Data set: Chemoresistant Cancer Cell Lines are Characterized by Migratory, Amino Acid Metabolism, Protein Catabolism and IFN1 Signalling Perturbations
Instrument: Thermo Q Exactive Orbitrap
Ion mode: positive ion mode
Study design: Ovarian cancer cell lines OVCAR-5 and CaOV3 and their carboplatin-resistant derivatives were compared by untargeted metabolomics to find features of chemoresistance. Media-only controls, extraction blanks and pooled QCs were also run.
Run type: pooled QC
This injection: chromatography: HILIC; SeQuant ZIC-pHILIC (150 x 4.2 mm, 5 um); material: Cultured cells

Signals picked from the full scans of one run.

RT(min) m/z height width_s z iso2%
9.27 90.0914 8.2e5 35 - -
9.29 279.1310 2.7e6 9 - -
9.29 114.0506 2.4e6 11 - -
9.32 175.9872 4.6e6 12 - -
9.32 136.0481 3.8e6 13 - -
9.32 394.8795 3.6e6 13 - -
9.32 398.8760 2.5e6 13 - -
9.32 177.9861 2.1e6 13 - -
9.32 276.7278 1.7e6 31 - -
9.32 113.4531 1.6e6 6 - -
9.32 309.9435 1.5e6 13 - -
9.32 114.6843 1.4e6 6 - -
9.32 487.8085 1.2e6 12 - -
9.32 249.1070 1.1e6 5 - -
9.33 486.2922 4.0e6 10 - -
9.33 340.2371 3.0e6 12 - -
9.33 340.2811 1.0e6 22 - -
9.33 151.8616 8.0e5 11 - -
9.35 145.0010 1.9e6 7 - -
9.35 402.1056 1.1e6 7 - -
9.35 86.0713 9.1e5 15 - -
9.36 114.0596 4.6e6 10 - -
9.36 114.0361 2.8e6 13 - -
9.36 339.1410 2.7e6 10 - -
9.36 407.2128 1.2e6 12 - -
9.36 123.9550 9.5e5 15 - -
9.36 395.2148 9.0e5 9 - -
9.38 114.0545 5.4e6 31 - -
9.38 114.0839 2.0e6 5 - -
9.38 383.2173 9.4e5 7 - -
9.39 158.1175 2.8e6 14 - -
9.39 146.9961 1.2e6 6 - -
9.39 445.1644 1.1e6 11 - -
9.39 114.0913 8.4e5 40 - -
9.41 174.0220 3.7e6 12 - -
9.41 146.9919 1.5e6 7 - -
9.41 411.1728 8.8e5 8 - -
9.42 226.0823 2.3e6 11 - -
9.42 352.1649 2.0e6 9 - -
9.42 250.0510 1.8e6 11 - -
9.44 375.2386 1.3e6 46 - -
9.44 179.0900 1.3e6 13 - -
9.44 217.0043 1.2e6 29 - -
9.44 355.2224 9.6e5 13 - -
9.44 340.7391 8.3e5 7 - -
9.44 341.0673 8.0e5 7 - -
9.45 316.1368 1.7e6 14 - -
9.45 180.1019 1.6e6 12 - -
9.45 114.0823 1.4e6 5 - -
9.45 244.8776 8.3e5 6 - -
9.47 210.0503 1.3e6 21 - -
9.47 237.0869 9.4e5 9 - -
9.48 298.1145 3.1e6 12 - -
9.48 134.0271 9.4e5 4 - -
9.48 147.0033 8.8e5 9 - -
9.48 244.0140 8.2e5 10 - -
9.50 158.0813 1.5e6 11 - -
9.50 144.9371 1.4e6 56 - -
9.50 175.1190 9.5e5 20 - -
9.50 181.0529 8.2e5 5 - -
9.50 242.8806 8.0e5 5 - -
9.51 144.9628 3.8e6 6 - -
9.51 378.1768 2.1e6 24 - -
9.51 146.9604 1.7e6 4 - -
9.51 478.1463 1.4e6 8 - -
9.51 156.0769 1.1e6 10 - -
9.51 400.2439 1.0e6 7 - -
9.51 391.2839 9.9e5 16 - -
9.53 192.0690 2.4e6 12 - -
9.55 91.0539 1.5e6 9 - -
9.55 472.1755 1.0e6 7 - -
9.56 294.1377 1.1e6 15 - -
9.56 104.9590 9.9e5 13 - -
9.58 262.1645 3.9e6 35 - -
9.58 732.5514 1.2e6 9 - -
9.59 162.0759 4.0e6 27 - -
9.59 760.5814 2.2e6 27 1 -
9.59 212.1162 1.3e6 9 - -
9.59 166.1676 1.1e6 11 - -
9.59 758.5666 9.1e5 11 - -
9.61 276.1441 4.8e6 21 1 -
9.61 113.0346 1.2e6 7 - -
9.61 324.8257 1.1e6 8 - -
9.61 131.1624 1.0e6 34 - -
9.62 235.9256 1.2e6 21 - -
9.62 132.0528 1.2e6 17 - -
9.64 786.5982 1.8e6 42 - -
9.64 505.1572 1.6e6 15 - -
9.64 169.0944 1.2e6 10 - -
9.65 107.0492 4.8e6 15 - -
9.65 277.0619 3.1e6 24 - -
9.65 214.1000 1.5e6 57 - -
9.65 119.0729 1.2e6 9 - -
9.65 172.1165 8.3e5 13 - -
9.67 188.0681 3.4e6 17 - -
9.67 190.0859 3.1e6 15 - -
9.67 120.0977 3.0e6 10 - -
9.67 145.0045 2.4e6 15 - -
9.67 255.0186 1.8e6 12 - -
9.67 148.0755 1.4e6 13 - -
9.67 341.1919 8.8e5 5 - -
9.68 91.0538 4.0e6 11 - -
9.68 271.0326 3.6e6 12 - -
9.70 392.2538 2.2e6 15 - -
9.70 144.0807 1.8e6 15 - -
9.70 384.1760 1.6e6 20 - -
9.70 653.1594 1.4e6 13 - -
9.70 121.0648 8.4e5 14 - -
9.71 166.0287 5.4e6 15 - -
9.71 207.1127 4.9e6 16 - -
9.71 475.3251 2.7e6 22 - -
9.71 175.1103 1.7e6 16 - -
9.71 465.0982 1.4e6 8 - -
9.71 121.0886 1.3e6 7 - -
9.71 166.1638 1.3e6 5 - -
9.71 103.9588 1.0e6 10 - -
9.73 120.0895 3.1e6 14 - -
9.73 355.1496 2.5e6 15 - -
9.73 121.0776 2.1e6 14 - -
9.73 652.1584 1.7e6 14 - -
9.73 795.2539 1.7e6 7 - -
9.73 787.6020 1.6e6 11 - -
9.74 190.0709 5.2e6 21 - -
9.74 166.0588 4.4e6 18 - -
9.74 120.0684 2.2e6 14 - -
9.74 466.0995 1.6e6 16 - -
9.74 538.3128 1.5e6 22 - -
9.74 104.0619 1.2e6 17 - -
9.74 426.1661 1.1e6 8 - -
9.74 407.1850 1.1e6 12 - -
9.76 123.9644 2.4e6 33 - -
9.76 145.0264 1.2e6 21 - -
9.77 303.0706 2.9e6 15 - -
9.77 120.0920 2.3e6 14 - -
9.77 120.0647 2.2e6 5 - -
9.77 501.1844 1.2e6 23 - -
9.77 162.9841 1.1e6 5 - -
9.77 761.5877 9.9e5 17 - -
9.79 166.1459 2.2e6 15 - -
9.79 145.0011 2.2e6 21 - -
9.80 144.1021 3.6e6 14 - -
9.80 144.9978 1.8e6 30 - -
9.80 156.0770 1.1e6 22 - -
9.82 295.1287 4.4e6 16 - -
9.82 414.2122 1.9e6 16 - -
9.82 120.0717 1.2e6 5 - -
9.82 106.0864 9.4e5 5 - -
9.85 166.1137 2.5e6 5 - -
9.85 145.0047 1.5e6 16 - -
9.86 144.9597 2.2e6 27 - -
9.86 504.7090 1.4e6 15 - -
9.86 238.9152 1.3e6 25 - -
9.88 217.0029 1.6e6 15 - -
9.88 515.1566 1.1e6 21 - -
9.88 95.0605 9.5e5 14 - -
9.89 342.1695 1.3e6 17 - -
9.89 349.7652 1.1e6 10 - -
9.89 215.0353 9.2e5 13 - -
9.91 164.0376 1.8e6 18 - -
9.91 239.0111 1.4e6 11 - -
9.91 324.8256 1.0e6 11 - -
9.92 753.2501 1.3e6 5 - -
9.94 450.1938 4.6e6 25 1 -
9.94 262.0908 2.6e6 39 - -
9.94 500.1887 2.3e6 15 - -
9.94 99.0918 2.0e6 18 - -
9.94 196.8847 1.7e6 29 - -
9.94 146.9683 1.6e6 29 - -
9.94 162.9844 9.3e5 10 - -
9.95 158.0813 3.6e6 12 - -
9.95 344.0523 1.2e6 18 - -
9.95 263.0833 1.0e6 21 - -
9.95 149.1001 8.0e5 7 - -
9.97 739.2823 1.4e6 51 - -
9.97 245.1499 9.3e5 11 - -
9.98 976.3824 1.0e6 11 - -
9.98 128.0707 9.4e5 9 - -
10.00 502.7112 1.5e6 10 - -
10.00 697.5391 1.3e6 36 - -
10.01 542.1170 1.6e6 33 - -
10.01 148.0606 1.6e6 13 - -
10.01 130.0600 1.5e6 14 - -
10.01 146.0272 1.3e6 15 - -
10.01 176.0918 1.1e6 15 - -
10.03 239.0578 1.9e6 14 - -
10.03 194.1175 1.7e6 82 - -
10.03 239.0027 1.0e6 11 - -
10.03 977.3784 9.1e5 13 - -
10.03 400.2435 8.7e5 12 - -
10.03 322.8277 8.6e5 15 - -
10.04 543.1140 2.9e6 28 - -
10.04 256.1323 1.1e6 22 - -
10.04 608.2986 9.1e5 7 - -
10.04 717.3028 9.0e5 7 - -
10.06 210.8988 1.3e6 18 - -
10.06 284.1634 1.2e6 19 - -
10.06 239.0143 1.2e6 5 - -
10.06 145.0283 1.2e6 25 - -
10.06 88.0757 9.3e5 30 - -
10.08 175.1440 9.0e5 8 - -
